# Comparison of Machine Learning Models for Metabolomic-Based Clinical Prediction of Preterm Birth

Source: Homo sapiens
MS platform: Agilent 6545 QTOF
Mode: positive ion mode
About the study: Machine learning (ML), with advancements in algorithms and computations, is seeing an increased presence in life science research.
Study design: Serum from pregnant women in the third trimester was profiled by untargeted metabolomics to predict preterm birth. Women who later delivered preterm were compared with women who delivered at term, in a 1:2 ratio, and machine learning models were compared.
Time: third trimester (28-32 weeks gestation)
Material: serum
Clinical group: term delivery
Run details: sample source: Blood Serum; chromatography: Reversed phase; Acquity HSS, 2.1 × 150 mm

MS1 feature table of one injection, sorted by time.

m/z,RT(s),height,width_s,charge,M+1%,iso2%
201.983,37,2.7e2,9,-,-,-
220.935,38,4.0e2,2,-,-,-
188.919,38,3.6e2,14,-,-,-
106.004,40,4.3e2,17,-,-,-
97.933,40,2.7e2,2,-,-,-
123.092,41,5.1e2,15,-,-,-
88.952,41,2.8e2,4,-,-,-
99.948,41,2.6e2,3,-,-,-
91.007,42,3.2e2,7,-,-,-
106.942,42,3.0e2,3,-,-,-
70.991,42,4.3e2,3,-,-,-
202.228,43,9.7e2,5,-,-,-
223.987,44,2.6e2,3,-,-,-
74.033,44,2.5e2,3,-,-,-
151.950,45,9.2e2,4,-,-,-
126.998,45,5.8e2,3,-,-,-
68.982,45,4.5e2,3,-,-,-
168.025,45,4.0e2,3,-,-,-
157.083,45,8.5e2,29,-,-,-
153.948,45,6.4e2,3,-,-,-
93.504,45,3.6e2,2,-,-,-
66.019,45,3.4e2,2,-,-,-
190.979,45,4.8e2,3,-,-,-
192.977,45,4.0e2,2,-,-,-
188.212,45,3.5e2,7,-,-,-
188.919,46,2.9e2,2,-,-,-
116.070,46,6.9e2,2,-,-,-
133.097,46,8.7e2,2,-,-,-
295.149,46,6.1e2,1,-,-,-
95.060,46,4.9e2,1,-,-,-
107.966,47,4.0e2,28,-,-,-
152.948,47,3.5e2,4,-,-,-
236.907,47,3.7e2,2,-,-,-
288.921,47,1.1e3,2,-,-,-
220.935,47,7.6e2,2,-,-,-
331.147,47,5.8e2,3,-,-,-
243.941,47,5.8e2,2,-,-,-
304.894,47,4.9e2,2,-,-,-
156.077,48,1.1e3,4,-,-,-
161.128,48,4.2e2,5,-,-,-
472.900,48,3.6e2,2,-,-,-
327.051,48,8.0e2,3,-,-,-
169.094,48,6.9e2,4,-,-,-
170.092,48,6.6e2,4,-,-,-
212.040,48,6.3e2,4,-,-,-
156.043,48,5.3e2,3,-,-,-
540.887,48,4.6e2,3,-,-,-
179.090,48,3.3e2,2,-,-,-
355.056,49,5.1e2,4,-,-,-
177.061,49,5.1e2,3,-,-,-
353.129,49,4.0e2,3,-,-,-
608.872,49,5.8e2,5,-,-,-
235.057,49,5.7e2,2,-,-,-
200.040,49,4.6e2,2,-,-,-
744.845,50,7.0e2,4,-,-,-
676.858,50,6.9e2,5,-,-,-
287.070,50,6.1e2,3,-,-,-
804.842,50,1.0e3,3,-,-,-
880.818,50,4.7e2,4,-,-,-
846.822,50,4.2e2,2,-,-,-
736.855,50,1.2e3,4,-,-,-
600.880,50,9.3e2,4,-,-,-
872.829,50,7.6e2,4,-,-,-
642.861,50,4.9e2,3,-,-,-
778.835,50,4.7e2,3,-,-,-
990.783,50,4.5e2,2,-,-,-
914.810,50,3.8e2,3,-,-,-
703.362,50,3.6e2,2,-,-,-
948.804,50,3.4e2,3,-,-,-
771.351,50,3.1e2,2,-,-,-
854.809,51,6.5e2,4,-,-,-
940.816,51,5.8e2,3,-,-,-
244.924,51,5.2e2,4,-,-,-
812.830,51,5.1e2,4,-,-,-
737.357,51,2.9e2,1,-,-,-
669.370,51,2.8e2,2,-,-,-
718.835,51,1.0e3,3,-,-,-
582.861,51,8.9e2,4,-,-,-
786.822,51,8.0e2,4,-,-,-
710.848,51,5.4e2,3,-,-,-
106.112,51,3.5e2,2,-,-,-
514.873,51,1.1e3,3,-,-,-
442.636,51,6.8e2,3,-,-,-
106.951,51,6.4e2,4,-,-,-
432.917,51,3.7e2,3,-,-,-
174.938,52,9.0e2,5,-,-,-
688.015,52,6.1e2,2,-,-,-
150.014,52,5.0e2,1,-,-,-
327.014,52,5.4e2,2,-,-,-
300.004,52,4.3e2,1,-,-,-
198.974,53,6.9e2,3,-,-,-
302.073,53,5.2e2,2,-,-,-
169.985,53,3.2e2,4,-,-,-
98.058,53,5.4e2,2,-,-,-
219.026,53,1.1e3,4,-,-,-
177.135,53,8.9e2,2,-,-,-
253.127,53,7.2e2,2,-,-,-
316.110,54,7.7e2,5,-,-,-
82.945,54,7.0e2,4,-,-,-
96.922,54,6.7e2,3,-,-,-
318.969,54,1.1e3,4,-,-,-
372.736,54,6.5e2,2,-,-,-
312.781,54,3.9e2,1,-,-,-
196.865,54,9.0e2,3,-,-,-
231.145,54,7.7e2,5,-,-,-
193.155,54,6.9e2,2,-,-,-
150.112,54,6.7e2,5,-,-,-
371.168,54,4.6e2,4,-,-,-
129.102,54,4.1e2,5,-,-,-
106.112,54,3.6e2,2,-,-,-
60.055,55,4.6e2,3,-,-,-
261.012,55,1.1e3,3,-,-,-
138.906,55,4.1e2,2,-,-,-
398.005,55,7.1e2,4,-,-,-
154.059,55,6.3e2,5,-,-,-
231.043,56,4.8e2,4,-,-,-
90.091,56,4.7e2,4,-,-,-
328.128,56,3.8e2,2,-,-,-
396.008,56,1.0e3,4,-,-,-
237.051,56,1.0e3,3,-,-,-
168.077,56,6.5e2,6,-,-,-
182.058,56,6.0e2,2,-,-,-
365.104,56,5.6e2,5,-,-,-
274.089,56,3.3e2,5,-,-,-
169.058,57,1.1e3,5,-,-,-
257.160,57,6.7e2,3,-,-,-
263.008,57,3.4e2,5,-,-,-
152.069,57,8.0e2,7,-,-,-
219.170,57,4.4e2,2,-,-,-
148.004,57,3.8e2,2,-,-,-
176.128,57,9.7e2,5,-,-,-
100.112,58,1.1e3,4,-,-,-
205.067,58,7.1e2,9,-,-,-
90.055,58,6.6e2,8,-,-,-
226.118,58,3.7e2,4,-,-,-
216.975,58,3.5e2,4,-,-,-
245.074,58,3.3e2,7,-,-,-
159.063,58,6.9e2,7,-,-,-
148.060,58,5.6e2,7,-,-,-
194.556,58,1.0e3,6,-,-,-
126.055,58,9.5e2,4,-,-,-
129.066,58,8.7e2,8,-,-,-
446.174,59,4.4e2,2,-,-,-
332.167,59,4.2e2,2,-,-,-
119.016,59,3.5e2,5,-,-,-
143.081,59,3.3e2,2,-,-,-
278.123,59,3.1e2,6,-,-,-
424.079,59,3.0e2,5,-,-,-
306.151,59,7.0e2,3,-,-,-
217.154,59,6.6e2,4,-,-,-
145.133,59,4.9e2,4,-,-,-
104.071,59,4.8e2,11,-,-,-
102.054,59,4.1e2,10,-,-,-
108.044,59,3.6e2,5,-,-,-
210.074,59,3.6e2,4,-,-,-
215.139,59,3.3e2,3,-,-,-
61.040,59,2.9e2,3,-,-,-
240.084,59,8.8e2,5,-,-,-
234.169,59,7.2e2,3,-,-,-
178.086,59,7.0e2,3,-,-,-
143.117,59,5.7e2,4,-,-,-
289.106,59,4.6e2,3,-,-,-
227.010,59,4.5e2,7,-,-,-
176.102,59,4.2e2,4,-,-,-
291.068,59,4.2e2,2,-,-,-
182.079,59,3.6e2,2,-,-,-
249.095,59,3.5e2,3,-,-,-
348.005,59,3.2e2,3,-,-,-
224.127,59,3.0e2,2,-,-,-
219.084,60,8.9e2,5,-,-,-
208.069,60,7.9e2,4,-,-,-
216.098,60,7.2e2,7,-,-,-
157.097,60,6.4e2,4,-,-,-
93.055,60,5.2e2,9,-,-,-
232.118,60,5.0e2,6,-,-,-
200.125,60,4.6e2,4,-,-,-
185.099,60,4.3e2,3,-,-,-
204.123,60,4.3e2,7,-,-,-
230.063,60,3.6e2,2,-,-,-
75.044,60,3.2e2,4,-,-,-
282.149,60,2.3e2,2,-,-,-
191.052,60,1.1e3,9,-,-,-
146.092,60,9.4e2,4,-,-,-
218.174,60,8.0e2,3,-,-,-
217.119,60,7.1e2,5,-,-,-
98.097,60,6.5e2,3,-,-,-
282.119,60,6.4e2,4,-,-,-
204.159,60,3.8e2,4,-,-,-
190.143,60,3.5e2,2,-,-,-
177.087,60,2.9e2,3,-,-,-
139.051,60,2.8e2,3,-,-,-
150.935,60,2.8e2,4,-,-,-
172.096,60,9.5e2,6,-,-,-
208.095,60,4.8e2,2,-,-,-
126.066,60,4.6e2,3,-,-,-
90.091,60,4.6e2,12,-,-,-
156.138,60,3.8e2,3,-,-,-
124.544,60,3.2e2,4,-,-,-
347.041,60,2.8e2,6,-,-,-
128.070,61,8.8e2,7,-,-,-
